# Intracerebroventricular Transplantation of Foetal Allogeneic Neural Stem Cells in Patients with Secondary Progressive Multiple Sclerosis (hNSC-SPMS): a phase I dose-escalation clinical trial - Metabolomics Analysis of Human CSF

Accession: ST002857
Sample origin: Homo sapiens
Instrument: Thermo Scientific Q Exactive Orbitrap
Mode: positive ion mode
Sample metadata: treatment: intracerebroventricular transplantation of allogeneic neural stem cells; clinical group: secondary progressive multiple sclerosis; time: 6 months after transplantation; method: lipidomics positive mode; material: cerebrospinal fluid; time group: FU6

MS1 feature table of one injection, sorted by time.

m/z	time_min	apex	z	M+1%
134.6396	1.57	1.8e5	-	-
490.1465	1.57	1.8e5	-	-
268.0888	1.57	1.7e5	-	-
255.1076	1.57	1.6e5	-	-
235.1177	1.57	1.5e5	-	-
253.9964	1.57	1.4e5	-	-
291.0556	1.57	1.3e5	-	-
345.1018	1.57	1.3e5	-	-
177.1017	1.57	1.2e5	-	-
438.6139	1.57	1.2e5	-	-
272.0476	1.57	1.2e5	-	-
194.0704	1.57	1.2e5	-	-
178.4754	1.57	1.2e5	-	-
273.0273	1.57	1.1e5	-	-
401.1663	1.57	1.1e5	-	-
176.9849	1.57	1.1e5	-	-
523.0683	1.57	1.0e5	-	-
206.0442	1.57	9.9e4	-	-
269.9774	1.57	9.8e4	-	-
267.9976	1.57	9.8e4	-	-
329.0353	1.57	9.4e4	-	-
536.2196	1.57	9.4e4	-	-
255.1250	1.57	8.5e4	-	-
324.9858	1.57	8.4e4	-	-
382.1348	1.57	7.8e4	-	-
150.7314	1.57	7.4e4	-	-
203.0763	1.57	5.0e4	-	-
253.0162	1.59	2.8e5	-	-
287.0966	1.59	2.8e5	-	-
270.0677	1.59	2.8e5	-	-
288.0784	1.59	2.2e5	-	-
487.0793	1.59	1.7e5	-	-
248.9871	1.59	1.4e5	-	-
418.1247	1.59	1.3e5	-	-
208.0397	1.59	1.3e5	-	-
271.0655	1.59	1.2e5	-	-
291.0379	1.59	1.1e5	-	-
339.0383	1.59	9.7e4	-	-
268.0663	1.59	9.4e4	-	-
295.1753	1.59	8.8e4	-	-
176.0192	1.59	7.8e4	-	-
632.1905	1.59	7.2e4	-	-
247.0118	1.59	7.0e4	-	-
175.0396	1.59	6.9e4	-	-
333.0849	1.59	6.7e4	-	-
358.0490	1.59	6.5e4	-	-
556.4417	1.59	4.2e4	-	-
357.2998	1.61	2.4e5	1	24
339.2888	1.61	1.3e5	-	-
374.0792	1.61	1.1e5	-	-
265.2521	1.61	9.2e4	-	-
228.1957	1.61	8.1e4	-	-
226.1091	1.61	7.2e4	-	-
158.9724	1.61	6.2e4	-	-
373.2943	1.63	2.8e5	-	-
382.0436	1.63	2.2e5	1	25
361.0071	1.63	2.1e5	-	-
435.0544	1.63	1.9e5	-	-
433.0627	1.63	1.7e5	-	-
238.0779	1.63	1.4e5	-	-
448.1847	1.63	1.3e5	-	-
431.3477	1.63	1.3e5	-	-
326.9655	1.63	1.3e5	-	-
397.2926	1.63	1.2e5	-	-
471.0601	1.63	1.2e5	-	-
533.1383	1.63	1.2e5	-	-
327.1469	1.63	1.2e5	-	-
482.1362	1.63	1.1e5	-	-
473.0817	1.63	1.1e5	-	-
344.0878	1.63	8.9e4	-	-
419.0853	1.63	8.3e4	-	-
330.1273	1.63	8.2e4	-	-
342.9972	1.63	7.3e4	-	-
670.2187	1.63	7.0e4	-	-
168.1020	1.63	6.3e4	-	-
200.9964	1.63	5.7e4	-	-
140.9856	1.63	5.6e4	-	-
441.2245	1.63	4.2e4	-	-
449.0786	1.65	2.8e5	1	43
390.3207	1.65	2.1e5	-	-
589.3269	1.65	1.6e5	-	-
531.2733	1.65	1.1e5	-	-
269.2109	1.65	5.5e4	-	-
279.1478	1.65	5.1e4	-	-
265.0132	1.65	4.5e4	-	-
201.0627	1.65	4.4e4	-	-
299.2573	1.67	5.9e4	-	-
403.2323	1.67	5.7e4	-	-
264.1721	1.67	5.0e4	-	-
241.0856	1.69	2.0e5	-	-
329.0065	1.69	7.6e4	-	-
387.3100	1.71	2.2e5	-	-
200.0230	1.71	3.6e4	-	-
635.1284	1.73	2.2e5	1	56
595.1364	1.73	1.4e5	1	61
651.1017	1.73	1.2e5	-	-
613.1461	1.73	9.0e4	-	-
419.2424	1.73	6.6e4	-	-
225.1595	1.73	4.4e4	-	-
265.1678	1.73	4.0e4	-	-
222.0549	1.73	3.9e4	-	-
418.2219	1.73	3.3e4	-	-
542.1024	1.75	1.2e5	-	-
526.4313	1.75	4.6e4	-	-
496.3398	1.77	1.4e5	-	-
669.2206	1.77	1.2e5	-	-
539.1278	1.77	1.1e5	-	-
468.3893	1.77	5.2e4	-	-
186.9952	1.77	4.3e4	-	-
218.1065	1.79	5.0e4	-	-
413.2749	1.81	1.6e5	-	-
705.2112	1.81	6.9e4	-	-
579.1008	1.83	2.4e5	-	-
329.0354	1.83	1.2e5	-	-
286.9885	1.83	1.0e5	-	-
482.4042	1.83	8.3e4	-	-
507.0652	1.83	7.4e4	-	-
325.0218	1.83	6.9e4	-	-
149.0623	1.83	6.5e4	-	-
422.1335	1.85	1.9e5	-	-
370.3550	1.85	1.3e5	-	-
522.3554	1.85	8.9e4	-	-
198.2043	1.85	6.9e4	-	-
241.2159	1.85	6.7e4	-	-
169.1698	1.85	5.3e4	-	-
405.1060	1.87	2.4e5	1	37
385.2429	1.87	1.8e5	-	-
704.2110	1.87	1.7e5	-	-
303.2526	1.87	1.5e5	-	-
632.1522	1.87	1.4e5	-	-
526.4313	1.87	1.1e5	-	-
171.0138	1.89	2.7e5	-	-
153.0207	1.89	1.7e5	-	-
303.0549	1.89	1.6e5	-	-
401.1665	1.89	1.1e5	-	-
171.0313	1.89	1.0e5	-	-
343.0135	1.89	8.9e4	-	-
291.0381	1.89	7.2e4	-	-
148.0650	1.89	6.5e4	-	-
265.0889	1.91	2.8e5	1	22
152.0235	1.91	2.6e5	-	-
213.0784	1.91	2.6e5	-	-
230.0005	1.91	2.5e5	-	-
230.9980	1.91	2.5e5	-	-
265.0187	1.91	2.1e5	-	-
133.0132	1.91	2.1e5	-	-
230.9804	1.91	2.1e5	-	-
192.9797	1.91	2.0e5	-	-
308.0255	1.91	1.9e5	-	-
252.0346	1.91	1.9e5	-	-
177.1254	1.91	1.8e5	-	-
345.0672	1.91	1.7e5	-	-
212.0850	1.91	1.7e5	-	-
289.0761	1.91	1.7e5	-	-
170.0340	1.91	1.6e5	-	-
371.2960	1.91	1.6e5	-	-
433.0838	1.91	1.6e5	-	-
194.0298	1.91	1.6e5	-	-
208.0398	1.91	1.6e5	-	-
193.0501	1.91	1.5e5	-	-
235.1177	1.91	1.5e5	-	-
134.6394	1.91	1.5e5	-	-
462.8483	1.91	1.3e5	-	-
253.0164	1.91	1.3e5	-	-
270.0682	1.91	1.3e5	-	-
248.9880	1.91	1.3e5	-	-
344.0871	1.91	1.3e5	-	-
147.0624	1.91	1.3e5	-	-
153.0032	1.91	1.3e5	-	-
268.0889	1.91	1.3e5	-	-
290.0580	1.91	1.1e5	-	-
579.0716	1.91	1.1e5	-	-
271.0656	1.91	1.1e5	-	-
176.9848	1.91	1.1e5	-	-
295.1751	1.91	1.0e5	-	-
327.1470	1.91	1.0e5	-	-
255.1075	1.91	9.7e4	-	-
178.4757	1.91	9.7e4	-	-
248.9823	1.91	8.9e4	-	-
221.0846	1.91	8.8e4	-	-
438.6154	1.91	8.8e4	-	-
194.0473	1.91	7.5e4	-	-
181.0710	1.93	1.7e5	-	-
522.2040	1.93	1.7e5	-	-
438.3789	1.93	8.7e4	-	-
538.1969	1.93	8.4e4	-	-
709.1476	1.95	2.4e5	1	62
288.0790	1.95	1.6e5	-	-
345.1013	1.95	7.2e4	-	-
382.1348	1.95	5.0e4	-	-
606.1788	1.97	2.2e5	-	-
523.0685	1.97	1.9e5	-	-
433.0471	1.97	1.8e5	-	-
171.1489	1.97	6.2e4	-	-
225.1594	1.97	5.7e4	-	-
525.1852	2.00	2.7e5	-	-
605.1777	2.00	2.5e5	-	-
401.0754	2.00	2.4e5	-	-
326.9643	2.00	2.3e5	-	-
449.0964	2.00	2.0e5	-	-
